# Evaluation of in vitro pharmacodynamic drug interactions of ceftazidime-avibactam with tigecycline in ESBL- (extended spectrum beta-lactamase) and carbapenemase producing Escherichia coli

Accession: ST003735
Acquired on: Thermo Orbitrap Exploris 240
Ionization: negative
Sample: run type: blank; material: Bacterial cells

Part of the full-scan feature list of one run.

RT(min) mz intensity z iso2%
3.80 107.0445 4.0e4 - -
3.80 145.0522 3.5e4 - -
3.80 133.0521 2.6e4 - -
3.81 141.0171 1.3e6 - -
3.82 155.0019 4.6e5 - -
3.82 156.9910 3.4e5 - -
3.82 101.0609 2.3e5 - -
3.82 85.0296 1.3e5 - -
3.83 61.0205 5.7e4 - -
3.84 65.0146 3.1e5 - -
3.84 136.8634 1.0e5 - -
3.86 146.9661 8.3e5 - -
3.87 73.0296 1.1e6 - -
3.88 141.0171 1.3e6 - -
3.88 169.8338 3.1e5 - -
3.89 146.9661 8.4e5 - -
3.89 171.8320 1.1e5 - -
3.89 60.0181 7.5e4 - -
3.89 194.8559 5.3e4 - -
3.89 124.0518 4.8e4 - -
3.89 145.0522 3.2e4 - -
3.90 136.8633 1.0e5 - -
3.90 61.9890 7.1e4 - -
3.92 61.0206 6.1e4 - -
3.94 73.0296 1.1e6 - -
3.94 186.0787 3.4e4 - -
3.95 65.0146 3.1e5 - -
3.96 61.0182 1.9e6 - -
3.96 129.0923 7.5e4 - -
3.97 119.0171 1.7e5 1 4
3.98 141.0171 1.3e6 - -
3.98 85.0296 1.3e5 - -
3.98 186.1137 4.8e4 - -
4.01 61.9816 2.6e4 - -
4.02 61.0188 4.5e4 - -
4.04 83.0251 2.5e5 - -
4.05 171.8319 1.0e5 - -
4.07 146.9661 8.8e5 - -
4.07 65.0146 5.7e5 - -
4.07 124.0518 4.0e4 - -
4.07 67.0302 2.9e4 - -
4.07 328.1688 2.7e4 - -
4.08 85.0295 1.3e5 - -
4.09 141.0171 1.3e6 - -
4.09 106.0412 7.8e5 1 -
4.09 167.8369 3.2e5 - -
4.09 87.0452 6.5e4 - -
4.09 145.0521 4.0e4 - -
4.09 163.0627 2.6e4 - -
4.10 172.0630 3.1e4 - -
4.11 171.0679 4.8e4 - -
4.11 203.9396 4.2e4 - -
4.11 186.0787 3.8e4 - -
4.11 194.9739 3.2e4 - -
4.11 198.0787 3.2e4 - -
4.13 169.8338 2.7e5 - -
4.15 171.8320 1.1e5 - -
4.16 85.0296 1.3e5 - -
4.18 141.0171 1.3e6 - -
4.18 146.9661 9.1e5 - -
4.18 155.0019 4.2e5 - -
4.18 194.8558 5.4e4 - -
4.18 205.1599 3.2e4 - -
4.21 156.9912 2.9e5 - -
4.24 136.8634 1.1e5 - -
4.25 194.8558 5.1e4 - -
4.28 85.0295 1.3e5 - -
4.28 179.0383 1.0e5 - -
4.31 155.0019 4.0e5 - -
4.32 156.9910 3.5e5 - -
4.36 65.0146 4.4e5 - -
4.37 61.0181 1.9e6 - -
4.37 169.8338 2.5e5 - -
4.38 156.9910 3.7e5 - -
4.38 136.8633 1.3e5 - -
4.39 141.0170 1.4e6 - -
4.43 171.0679 3.4e4 - -
4.45 85.0296 1.2e5 - -
4.49 156.9910 3.8e5 - -
4.50 141.0171 1.5e6 - -
4.51 194.8558 4.8e4 - -
4.53 106.0412 4.5e5 - -
4.53 65.0146 3.1e5 - -
4.53 124.0518 3.6e4 - -
4.53 132.0569 2.7e4 - -
4.53 145.0522 2.6e4 - -
4.54 146.9661 1.1e6 - -
4.54 132.8680 5.8e5 - -
4.56 141.0171 1.6e6 - -
4.56 180.8402 2.9e4 - -
4.57 168.8364 2.6e5 - -
4.58 170.8335 3.8e5 - -
4.58 179.0383 8.7e4 - -
4.60 146.9661 1.2e6 - -
4.60 136.8634 1.5e5 - -
4.62 73.0296 5.2e5 - -
4.62 106.0412 1.9e5 - -
4.66 155.0019 2.9e5 - -
4.67 171.8333 3.5e4 - -
4.68 141.0171 1.6e6 - -
4.68 146.9661 1.3e6 - -
4.68 180.8401 2.7e4 - -
4.69 73.0295 7.3e5 - -
4.69 136.8633 1.4e5 - -
4.70 61.9890 7.2e4 - -
4.70 61.0187 4.5e4 - -
4.70 171.8337 2.9e4 - -
4.71 106.0412 3.6e5 - -
4.71 145.0521 3.0e4 - -
4.72 65.0146 3.6e5 - -
4.73 73.0295 7.8e5 - -
4.73 168.8364 4.5e5 - -
4.74 176.8263 6.1e4 - -
4.74 417.2288 4.6e4 - -
4.75 180.8401 2.6e4 - -
4.76 136.8633 1.5e5 - -
4.76 115.0402 6.2e4 - -
4.78 73.0295 8.1e5 - -
4.79 132.8680 6.1e5 - -
4.79 156.9910 4.0e5 - -
4.79 184.9189 4.0e4 - -
4.80 141.0171 1.7e6 - -
4.80 146.9661 1.5e6 - -
4.80 123.9022 1.7e5 - -
4.80 157.8726 3.0e4 - -
4.81 136.8634 1.5e5 - -
4.81 180.8402 3.0e4 - -
4.81 74.0329 2.7e4 - -
4.82 141.0170 1.7e6 - -
4.82 245.8451 2.8e4 - -
4.84 106.0412 2.0e5 - -
4.84 147.9467 3.1e4 - -
4.86 146.9661 1.6e6 - -
4.86 198.8534 3.1e4 - -
4.86 247.8431 2.7e4 - -
4.87 179.0383 7.5e4 - -
4.87 176.8263 6.8e4 - -
4.88 141.0171 1.8e6 - -
4.88 223.7985 8.7e4 - -
4.88 127.8975 3.1e4 - -
4.90 73.0295 7.6e5 - -
4.90 134.8651 3.3e5 - -
4.90 157.8726 2.8e4 - -
4.93 61.0204 5.0e4 - -
4.96 61.0209 5.3e4 - -
4.96 236.9924 2.8e4 - -
4.97 159.8870 2.9e4 - -
4.98 141.0171 1.9e6 - -
4.98 83.0252 2.1e5 - -
4.98 106.0412 1.8e5 - -
4.99 146.9661 1.7e6 - -
4.99 136.8633 1.5e5 - -
4.99 180.8401 3.2e4 - -
5.00 156.9912 3.9e5 - -
5.00 180.9237 2.4e5 - -
5.01 198.8534 5.1e4 - -
5.03 141.0171 1.9e6 - -
5.03 176.8263 8.8e4 - -
5.03 171.8344 6.9e4 - -
5.03 173.8314 5.8e4 1 -
5.04 168.8364 8.1e5 - -
5.04 136.8633 1.5e5 - -
5.04 201.8484 1.4e5 - -
5.04 167.8368 4.8e4 - -
5.04 171.8855 3.3e4 - -
5.07 146.9661 1.8e6 - -
5.07 172.8321 1.8e5 - -
5.08 89.0245 2.2e5 - -
5.08 221.8007 8.6e4 - -
5.09 179.0383 8.3e4 - -
5.09 61.0205 7.1e4 - -
5.12 198.8534 6.0e4 - -
5.12 254.9486 2.8e4 - -
5.13 136.8633 1.4e5 - -
5.13 158.9891 3.8e4 - -
5.13 169.8774 2.9e4 - -
5.14 254.2208 9.9e4 - -
5.15 168.8364 9.1e5 - -
5.15 167.8368 3.1e4 - -
5.17 171.8343 7.9e4 - -
5.17 173.8314 7.4e4 - -
5.18 176.8263 1.1e5 - -
5.19 180.8401 2.9e4 - -
5.20 225.7960 5.2e4 - -
5.21 146.9661 1.8e6 - -
5.21 201.0256 1.5e6 - -
5.21 182.9217 9.6e4 - -
5.22 170.8334 1.5e6 1 -
5.22 167.8367 2.6e4 - -
5.23 198.8534 7.8e4 - -
5.24 156.9911 4.7e5 - -
5.26 141.0171 1.9e6 - -
5.26 201.0256 1.6e6 - -
5.26 168.8364 1.3e6 - -
5.26 136.8634 1.4e5 - -
5.26 173.8314 8.6e4 - -
5.28 89.0245 2.3e5 - -
5.31 136.8633 1.2e5 - -
5.32 244.8973 1.3e5 - -
5.32 60.0201 5.2e4 - -
5.33 219.8754 3.4e4 - -
5.34 170.8334 1.9e6 1 -
5.34 146.9661 1.8e6 - -
5.34 85.0296 7.6e4 - -
5.35 156.9910 4.9e5 - -
5.36 141.0171 1.9e6 - -
5.36 243.8995 2.1e5 - -
5.36 136.8633 1.3e5 - -
5.36 268.2364 3.5e4 - -
5.36 61.9896 2.6e4 - -
5.39 156.9911 4.9e5 - -
5.41 170.8334 1.8e6 - -
5.41 73.0296 6.5e5 - -
5.41 267.2331 1.6e5 - -
5.41 61.0204 5.5e4 - -
5.43 121.0886 7.7e4 - -
5.44 224.8713 8.4e4 - -
5.44 60.0195 7.8e4 - -
5.46 170.8335 1.8e6 - -
5.46 168.8365 1.2e6 - -
5.46 176.8263 1.3e5 - -
5.47 281.2487 5.7e5 - -
5.47 156.9911 5.1e5 - -
5.47 148.9704 2.9e4 - -
5.48 61.0182 1.9e6 - -
5.48 198.8534 9.2e4 - -
5.49 143.0715 4.2e4 - -
5.50 85.0296 6.3e4 - -
5.51 141.0171 1.9e6 - -
5.51 179.0383 7.5e4 - -
5.54 146.9661 1.8e6 - -
5.54 201.0257 1.8e6 - -
5.54 245.8949 8.5e4 - -
5.56 136.8634 1.3e5 - -
5.57 226.8703 3.8e4 - -
5.58 141.0171 1.9e6 - -
5.60 279.2331 3.1e4 - -
5.61 156.9910 5.1e5 - -
5.61 204.0001 4.0e4 - -
5.63 73.0296 5.2e5 - -
5.63 295.2644 2.8e4 - -
5.64 132.8680 4.5e5 - -
5.64 89.0245 2.5e5 - -
5.65 168.8364 1.4e6 - -
5.65 156.9910 5.3e5 - -
5.65 176.8263 1.5e5 - -
5.65 157.8725 2.7e4 - -
5.66 141.0171 1.9e6 - -
5.67 73.0296 5.3e5 - -
5.67 282.2520 1.1e5 - -
5.68 179.0382 8.1e4 - -
5.69 136.8634 1.2e5 - -
5.70 162.9401 7.3e4 - -
5.70 61.9873 4.1e4 - -
5.71 176.8263 1.4e5 - -
5.72 156.9910 5.5e5 - -
5.73 168.8364 1.6e6 - -
5.74 176.8263 1.6e5 - -
5.75 132.8680 4.7e5 - -
5.76 180.8402 2.8e4 - -
5.78 132.8680 4.2e5 - -
5.78 198.8534 1.0e5 - -
5.78 61.9873 4.7e4 - -
5.79 73.0296 5.2e5 - -
5.79 297.2436 8.1e4 - -
5.80 156.9910 5.9e5 - -
5.80 222.8743 8.8e4 - -
5.83 168.8364 1.7e6 - -
5.84 125.9005 7.5e4 - -
5.84 91.0302 5.6e4 - -
5.84 203.0297 4.8e4 - -
5.84 61.9873 4.4e4 - -
5.85 143.9916 6.4e4 - -
5.89 171.8344 1.4e5 - -
5.89 60.0191 9.6e4 - -
5.89 179.0383 8.2e4 - -
5.90 204.0001 4.3e4 - -
5.92 182.9217 6.9e4 - -
5.94 156.9910 5.7e5 - -
5.94 132.8680 4.8e5 - -
5.94 172.8324 2.0e5 - -
5.94 173.8314 1.5e5 - -
5.94 236.9714 8.2e4 - -
5.95 171.8344 1.6e5 - -
5.96 132.8680 4.3e5 - -
5.98 167.8368 3.3e4 - -
5.99 176.8263 2.4e5 - -
5.99 231.9786 4.3e4 - -
5.99 180.8402 2.7e4 - -
6.00 173.8314 1.7e5 - -
6.00 199.1341 2.9e4 - -
6.02 89.0245 2.8e5 - -
6.04 197.8560 3.5e4 - -
6.04 167.8368 3.5e4 - -
6.05 156.9910 5.6e5 - -
6.05 83.0252 2.0e5 - -
6.05 244.9654 8.7e4 - -
6.05 299.0069 5.6e4 - -
6.05 61.9896 2.6e4 - -
6.06 182.9217 5.6e4 - -
6.07 283.0286 1.2e5 - -
6.07 219.9777 4.2e4 - -
6.08 146.9661 1.8e6 - -
6.08 203.8451 6.8e4 - -
6.08 343.0375 2.6e4 - -
6.09 171.8344 2.3e5 - -
6.09 125.8992 5.5e4 - -
6.11 203.0232 3.1e5 - -
6.11 216.7808 1.3e5 - -
6.11 91.0302 5.4e4 - -
6.11 178.8155 5.0e4 - -
6.11 167.8368 4.6e4 - -
6.12 132.8680 4.7e5 - -
6.12 83.0251 2.2e5 - -
6.12 202.0291 1.6e5 - -
6.12 241.8023 5.2e4 - -
6.12 218.7781 4.1e4 - -
6.12 243.7998 3.1e4 - -
6.13 212.7859 7.7e4 - -
6.13 143.9916 6.1e4 - -
6.13 359.0153 3.9e4 - -
6.13 176.8175 3.5e4 - -
6.13 239.8048 3.3e4 - -
6.13 365.0321 2.9e4 - -
6.14 235.9738 3.3e5 1 -
6.14 173.8314 2.2e5 - -
6.14 214.7832 1.5e5 - -
6.14 242.9666 1.4e5 - -
6.14 200.8504 9.7e4 - -
6.15 218.0065 1.0e5 - -
6.16 240.9698 2.5e5 - -
6.16 234.9759 2.1e5 1 -
6.17 157.8726 2.6e4 - -
6.18 195.8554 1.8e6 - -
6.18 217.0032 1.6e6 - -
6.18 199.8494 5.9e5 - -
6.18 132.8680 4.8e5 - -
6.19 210.9500 2.8e4 - -
6.20 201.8484 3.5e5 - -
6.21 217.8783 9.5e4 - -
6.21 61.9873 4.1e4 - -
6.23 179.0382 7.7e4 - -
6.23 62.0215 7.7e4 - -
6.23 299.0020 2.6e4 - -
6.24 85.9997 6.4e4 - -
6.25 89.0245 3.1e5 - -
6.26 143.9916 5.3e4 - -
6.26 170.8285 4.0e4 - -
6.27 220.9961 3.5e4 - -
6.27 170.8638 2.6e4 - -
6.28 170.8288 5.1e4 - -
6.29 223.0201 3.4e4 - -
6.30 114.0562 3.3e4 - -
6.32 132.8681 4.5e5 - -
6.34 136.8634 1.3e5 - -
6.34 267.1967 2.6e4 - -
6.35 156.9910 6.3e5 - -
6.35 82.0411 3.8e4 - -
6.36 89.0245 3.9e5 - -
6.36 170.8296 5.1e4 - -
6.36 171.8308 2.6e4 - -
6.36 170.8029 2.6e4 - -
6.37 173.8314 2.7e5 1 33
6.37 219.8754 3.6e4 - -
6.39 132.8680 4.9e5 - -
6.39 176.8263 3.7e5 - -
6.40 187.8611 4.7e4 - -
6.43 132.8680 4.7e5 - -
6.43 189.8582 3.4e4 - -
6.44 171.8344 2.6e5 - -
6.44 179.0383 8.0e4 - -
6.44 178.8233 5.0e4 - -
6.44 176.8295 4.1e4 - -
6.45 119.9471 1.1e5 - -
6.46 73.0295 5.4e5 - -
6.46 65.0146 2.3e5 - -
6.46 175.8285 7.8e4 - -
6.46 105.9895 5.0e4 - -
6.47 210.9499 3.2e4 - -
6.47 196.8531 2.6e4 - -
6.49 171.8318 6.9e4 - -
6.52 146.9661 1.7e6 - -
6.54 156.9911 5.7e5 - -
6.55 163.0614 4.1e4 - -
6.56 136.8634 1.3e5 - -
6.60 132.8680 4.7e5 - -
6.60 194.8559 3.2e4 - -
6.61 175.8284 6.2e4 - -
6.62 155.0019 2.5e5 - -
6.63 179.0383 8.2e4 - -
6.64 146.9661 1.5e6 - -
6.65 119.9471 1.4e5 - -
6.66 61.0200 4.7e4 - -
6.67 182.9217 3.4e4 - -
6.67 170.8382 2.7e4 - -
6.68 175.8284 4.8e4 - -
6.69 91.0302 4.8e4 - -
6.70 134.8657 2.2e5 - -
6.70 210.9500 3.8e4 - -
6.71 73.0296 6.6e5 - -
